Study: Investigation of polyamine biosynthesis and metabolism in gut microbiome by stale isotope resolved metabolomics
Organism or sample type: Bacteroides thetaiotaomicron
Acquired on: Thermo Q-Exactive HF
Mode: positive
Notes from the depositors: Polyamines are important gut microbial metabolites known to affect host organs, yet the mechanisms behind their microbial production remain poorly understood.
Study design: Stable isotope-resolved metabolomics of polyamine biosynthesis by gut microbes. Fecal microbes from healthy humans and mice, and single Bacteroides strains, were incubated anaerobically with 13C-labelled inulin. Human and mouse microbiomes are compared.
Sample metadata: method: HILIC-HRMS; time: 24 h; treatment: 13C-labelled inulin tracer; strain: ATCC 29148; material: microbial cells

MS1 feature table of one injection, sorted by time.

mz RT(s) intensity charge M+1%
385.1957 508 4.7e5 - -
361.2083 508 2.1e5 - -
272.1607 508 2.1e5 - -
360.3238 508 1.9e5 1 29
234.0773 509 3.4e5 - -
169.0803 509 2.8e5 - -
288.6300 510 2.8e5 2 33
641.3368 511 2.4e5 1 29
59.0612 512 2.1e6 - -
322.6717 512 3.3e5 - -
205.0685 513 5.5e5 - -
183.0866 513 3.1e5 - -
320.1454 513 2.8e5 - -
114.0917 513 1.0e6 - -
194.1178 513 4.2e5 - -
178.0712 513 2.4e5 - -
232.1399 513 2.4e5 - -
443.7137 517 1.6e6 2 53
74.0607 517 8.9e5 - -
233.1134 517 1.2e6 - -
471.2928 517 1.1e6 1 27
318.1298 517 6.4e5 - -
290.1350 517 4.4e5 1 15
220.0640 517 2.9e5 - -
167.0817 518 1.9e6 1 9
384.4032 518 7.7e5 - -
278.1534 518 4.7e5 - -
333.1691 518 4.2e5 1 18
224.1131 518 2.9e5 - -
236.1501 518 2.9e5 - -
361.2199 518 2.8e5 - -
203.1392 518 1.2e6 1 10
444.7154 518 2.6e5 - -
257.1428 518 2.2e5 - -
313.0523 518 2.1e5 - -
117.0662 519 1.9e5 - -
59.0612 520 2.0e6 - -
163.0715 520 3.9e5 - -
306.1594 521 8.8e5 - -
241.1296 521 7.1e5 - -
